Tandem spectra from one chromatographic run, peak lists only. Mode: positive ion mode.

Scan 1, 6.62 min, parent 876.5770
    874.4924,100
    874.4229,8
    859.4920,16
    858.4932,10
    857.4874,14
    856.4827,23
    820.4977,11
    812.4833,7
    792.4562,14
    791.4585,16
    767.3972,7
    766.3973,7
    759.4378,7
    682.3497,7
    681.3449,21
    628.3904,16
    520.7285,6
    395.1772,6
    393.0005,6
    339.1535,7
    259.0962,6
    250.1365,6

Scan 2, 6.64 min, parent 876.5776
    874.4979,100
    863.4438,7
    861.5048,7
    860.4417,11
    859.4884,9
    858.4752,19
    857.4910,19
    856.4799,27
    838.5136,8
    821.4977,8
    820.4998,8
    792.4577,10
    791.4498,19
    766.3937,11
    682.3658,8
    681.3461,29
    628.3899,8
    495.1937,7
    339.2031,8
    258.9171,7
    213.1003,7
    95.0549,7

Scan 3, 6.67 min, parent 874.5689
    872.4473,20
    871.5008,20
    860.4529,45
    859.4744,40
    858.4814,48
    857.4854,72
    856.4839,100
    838.5227,25
    830.7020,17
    820.5165,24
    792.4514,50
    791.4538,87
    766.4042,22
    715.4150,18
    682.3527,28
    681.3474,30
    628.3871,25
    398.8965,17
    339.1534,37
    265.0734,27
    158.9733,18
    121.0986,28

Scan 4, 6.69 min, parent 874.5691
    872.4904,40
    872.4464,33
    867.4412,19
    860.4381,28
    859.4702,21
    858.4788,84
    857.4889,35
    856.4813,100
    853.5088,20
    814.4881,22
    796.1143,20
    791.4540,37
    759.4225,19
    682.3501,22
    681.3444,55
    651.2587,23
    628.4124,22
    571.2972,19
    498.8995,19
    420.2575,22
    395.1762,26
    339.2101,19

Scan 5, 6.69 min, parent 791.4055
    789.5466,11
    789.4509,14
    789.3409,100
    787.5029,7
    777.3751,7
    679.2557,19
    678.4059,7
    678.2547,55
    677.2556,22
    676.2576,54
    664.2284,9
    659.7999,8
    614.7547,7
    587.1508,7
    565.1644,7
    490.2514,8
    347.1981,13
    272.1678,7
    250.1019,7
    234.1107,10
    226.9469,9
    64.0520,7

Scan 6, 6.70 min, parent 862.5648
    860.4821,40
    845.4912,37
    761.4359,68
    760.4351,90
    759.4316,100
    742.4460,29
    643.7426,32
    588.3057,26
    570.2974,28
    558.3261,29
    477.2639,27
    466.2349,26
    421.9109,29
    412.1588,26
    371.1675,26
    265.0748,30
    200.1225,26
    177.0755,29
    165.0922,31
    159.0208,28
    116.0889,30
    45.9375,27

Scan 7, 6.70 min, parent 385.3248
    383.7542,84
    383.3412,73
    383.2331,48
    383.2017,95
    366.2464,70
    360.2591,66
    345.2358,71
    332.1959,84
    329.1492,68
    328.8857,71
    328.7126,95
    325.1974,66
    321.0876,89
    320.2752,70
    243.0780,68
    196.0952,79
    157.1769,62
    138.0170,100
    135.1128,82

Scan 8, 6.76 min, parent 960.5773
    958.4704,61
    957.4684,28
    956.4451,31
    945.4975,24
    944.4863,33
    943.4899,100
    942.4890,95
    913.4668,21
    910.4730,23
    893.4471,24
    875.4747,22
    753.3851,35
    739.3650,42
    722.3591,22
    721.3513,23
    705.3478,22
    690.3239,26
    612.3021,33
    409.1994,23
    377.1733,27
    226.9531,21
    91.0569,23

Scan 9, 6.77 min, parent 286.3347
    284.3300,32
    284.2971,100
    268.2920,40
    267.2566,35
    211.0864,42
    187.1633,45

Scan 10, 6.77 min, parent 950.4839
    932.4455,76
    932.3918,57
    906.3701,42
    862.4023,42
    852.3531,43
    808.8823,45
    734.5089,41
    730.5398,47
    727.9177,55
    668.9605,46
    667.8442,47
    653.1880,44
    585.7607,49
    535.0612,46
    503.1311,40
    476.2043,44
    433.2050,58
    423.2488,54
    376.0948,45
    319.2827,58
    207.0986,100
    156.1087,40

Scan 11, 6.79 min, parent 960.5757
    958.4734,100
    956.4470,17
    945.5007,17
    944.4970,18
    943.4795,36
    942.4843,24
    921.4039,17
    910.4557,15
    902.4067,21
    741.3300,30
    707.3223,16
    692.2988,15
    648.4974,15
    643.3380,17
    639.2534,21
    621.2784,19
    583.2494,17
    406.1981,21
    359.1643,18
    243.9507,16
    211.0488,16
    180.1017,18

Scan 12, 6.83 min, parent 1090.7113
    1043.5809,47
    1037.6307,43
    1018.7515,42
    1013.5186,44
    1000.6623,43
    941.9729,46
    927.9368,42
    841.9209,52
    742.3690,43
    739.3199,42
    710.2814,44
    690.3617,46
    659.3697,43
    577.2139,47
    558.1091,47
    530.2014,49
    519.4028,41
    462.2043,44
    427.0963,46
    226.9509,100
    184.1318,43
    132.9908,50

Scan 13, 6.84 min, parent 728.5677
    708.3418,100
    655.8387,57
    648.2174,63
    530.2335,57
    509.7976,56
    493.2880,63
    487.2257,57
    450.2322,67
    423.3379,91
    410.8786,65
    392.3376,68
    361.2177,60
    321.8863,79
    320.0255,56
    280.1161,79
    223.1289,73
    223.0962,65
    220.9319,56
    207.1325,56
    197.0993,61
    159.1109,67
    143.0480,60

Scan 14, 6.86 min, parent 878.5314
    876.4998,100
    875.4899,96
    874.5002,82
    864.4531,31
    863.4507,57
    862.4363,50
    861.4497,51
    860.4490,98
    858.4871,29
    857.4946,29
    856.4716,24
    842.4327,24
    838.5063,24
    828.4158,33
    645.3329,29
    554.2798,27
    425.2724,28
    344.1862,33
    290.2526,28
    248.1606,26
    233.1484,26
    226.9468,33

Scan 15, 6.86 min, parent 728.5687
    721.8996,48
    711.5245,100
    710.3555,51
    689.5254,51
    666.8403,82
    661.3843,46
    651.0676,54
    642.8030,54
    587.7789,47
    579.2947,52
    567.3558,46
    563.2493,53
    495.2388,47
    469.3471,53
    390.2201,48
    381.2011,44
    300.1557,44
    283.1515,52
    274.1570,47
    193.1553,49
    171.0767,47
    143.0457,47

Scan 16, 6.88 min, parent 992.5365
    990.5818,63
    988.5328,100
    977.5831,65
    974.5370,93
    974.4323,72
    971.5391,90
    943.4756,72
    940.4299,68
    848.3478,75
    762.4374,76
    726.2484,60
    659.3338,63
    600.2274,60
    575.2487,65
    501.1323,66
    373.1361,79
    366.3144,100
    272.2068,69
    245.1637,65
    175.0739,75
    163.0733,69
    128.1300,65

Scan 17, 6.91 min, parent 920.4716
    918.5255,47
    918.4318,100
    917.6436,35
    917.4361,95
    916.4274,58
    908.1627,38
    902.3885,37
    881.4673,40
    846.5234,33
    818.5073,41
    804.2471,38
    789.9821,66
    775.3655,34
    748.3452,34
    658.2976,32
    614.3152,32
    562.3434,38
    377.1870,42
    339.1417,35
    285.0298,32
    277.1139,42
    226.9557,58

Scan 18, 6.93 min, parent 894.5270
    892.4810,12
    891.5079,17
    890.5081,20
    880.4473,12
    879.4385,20
    878.4471,52
    877.4466,77
    876.4367,100
    873.4979,11
    860.4753,11
    846.3982,11
    844.4235,11
    638.3359,11
    606.2630,10
    492.2764,11
    396.1461,11
    388.2732,9
    314.1732,12
    276.1583,10
    255.1434,9
    147.0862,10
    116.0753,9

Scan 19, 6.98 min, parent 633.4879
    630.9811,100
    614.4172,73
    608.2920,70
    602.4026,77
    579.3851,84
    530.5165,92
    509.1768,81
    480.7113,72
    469.7415,86
    428.7007,72
    383.1179,69
    343.2006,72
    331.0932,78
    312.6919,80
    297.1827,72
    276.1567,72
    233.1480,84
    219.0114,78
    215.0647,80
    198.1115,69
    179.1116,95
    178.1224,69

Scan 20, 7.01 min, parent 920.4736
    920.4677,46
    918.5039,65
    918.3782,74
    918.2606,42
    917.4965,100
    910.3248,47
    907.2715,47
    874.4261,43
    861.5162,43
    791.0026,45
    790.0288,73
    789.9872,72
    645.2498,55
    628.2989,42
    509.0816,42
    444.2048,41
    439.3660,42
    410.1595,46
    410.1192,41
    409.1970,54
    213.1630,56
    180.1006,59

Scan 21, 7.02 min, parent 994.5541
    991.6281,12
    977.4991,9
    962.3663,10
    892.4214,12
    778.3460,20
    777.3574,17
    776.3557,61
    775.3549,100
    678.7338,9
    678.2575,9
    675.2664,29
    673.2982,14
    627.3817,9
    522.1119,9
    475.1860,11
    431.8659,9
    431.1756,9
    378.9691,9
    358.0581,9
    264.1575,10
    227.0957,9
    129.9923,9

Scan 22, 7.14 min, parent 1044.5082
    1042.4368,47
    1041.4122,48
    1040.3933,96
    1026.3976,44
    973.4213,37
    967.4026,37
    964.4135,100
    933.4581,68
    932.4648,56
    911.3718,40
    902.2613,40
    789.7838,44
    694.3744,37
    671.7225,37
    377.1619,38
    362.0145,36
    347.1738,41
    337.2394,45
    328.9308,40
    301.1946,37
    296.1055,44
    272.3139,39

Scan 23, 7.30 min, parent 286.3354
    284.3295,100
    284.2964,31
    268.3018,43
    225.1148,23
    220.9350,34
    211.0214,21
    202.0288,19
    198.9886,16
    190.1217,19
    189.1600,19
    188.0942,17
    183.0983,19
    180.0204,22
    177.1116,17
    168.0316,21
    163.9810,18
    146.1195,23
    138.9576,22
    123.1163,17
    117.0873,20
    113.0681,17
    77.0351,19

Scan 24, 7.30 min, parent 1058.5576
    1057.0217,19
    1056.4558,61
    1054.4551,16
    1011.0643,17
    841.3482,27
    840.3614,36
    839.3535,100
    827.8659,17
    813.3369,18
    695.5391,15
    690.3901,15
    677.8113,16
    540.2111,16
    517.2308,16
    516.2292,20
    464.6611,16
    362.1130,16
    313.1699,17
    313.1453,18
    312.1390,16
    294.9357,15
    226.9594,19

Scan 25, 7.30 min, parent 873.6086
    870.5098,37
    858.5071,51
    858.4448,30
    856.4629,41
    761.4534,60
    760.4484,100
    670.1558,28
    553.4066,29
    495.2014,29
    411.1714,30
    395.1703,51
    380.1628,30
    326.2550,34
    307.1461,29
    291.2431,40
    250.1823,31
    243.9460,32
    228.1402,30
    224.1099,31
    216.9270,40
    212.1299,30
    154.9785,28

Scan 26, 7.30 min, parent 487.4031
    485.2808,93
    484.4212,72
    424.1889,75
    414.1544,90
    404.7131,97
    401.1703,70
    388.2596,90
    383.1521,78
    372.1628,68
    364.7152,83
    338.1573,75
    260.0565,77
    231.0255,78
    226.9426,80
    220.1066,68
    218.1008,90
    216.1306,75
    205.0806,82
    172.1342,78
    172.0194,70
    136.0875,100
    58.9699,92

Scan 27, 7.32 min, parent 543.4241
    541.7551,56
    541.3388,48
    527.2753,47
    514.3624,66
    513.3616,68
    511.3539,98
    507.4931,49
    505.3304,51
    482.3511,100
    481.3428,92
    479.3264,73
    466.9155,48
    456.7216,47
    433.2725,46
    393.3376,56
    311.1905,52
    273.1815,58
    234.1112,69
    226.0472,48
    205.0434,64
    160.1258,47
    109.0630,46

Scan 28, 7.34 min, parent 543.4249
    541.3522,65
    540.8126,51
    522.6300,41
    520.2083,46
    511.3500,63
    507.4979,46
    502.6861,42
    498.9901,41
    498.4863,100
    468.7405,58
    444.1711,47
    380.7101,50
    345.2451,50
    343.1335,46
    334.1553,42
    329.1875,50
    323.1321,44
    293.0729,45
    256.1406,58
    234.1100,92
    195.1257,44
    95.0214,41

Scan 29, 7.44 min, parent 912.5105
    910.5349,42
    910.4759,55
    895.4227,57
    894.4261,100
    867.4490,45
    864.3888,55
    863.3971,66
    862.3803,86
    812.3553,63
    781.3294,58
    756.2723,42
    694.3122,53
    693.3166,46
    643.2829,63
    539.2172,80
    494.1936,47
    409.1059,41
    397.1910,46
    395.1793,87
    363.1538,74
    345.1405,64
    172.0218,44

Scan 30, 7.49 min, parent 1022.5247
    1020.4816,48
    1007.4395,47
    991.4097,51
    990.3907,44
    973.3901,45
    925.4302,51
    922.3364,51
    819.3397,44
    724.3268,52
    644.3950,44
    606.2471,55
    604.2107,57
    573.2032,44
    554.1708,100
    532.1030,49
    524.2025,58
    474.1726,62
    409.1989,54
    399.2928,57
    272.1792,60
    226.9537,86
    172.1341,73

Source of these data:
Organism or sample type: Cyanobacteria
Mass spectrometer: maXis
Preparation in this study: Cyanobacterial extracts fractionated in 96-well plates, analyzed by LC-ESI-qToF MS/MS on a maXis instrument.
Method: LC-ESI-qToF MS/MS, maXis
Project: Cyanobacteria
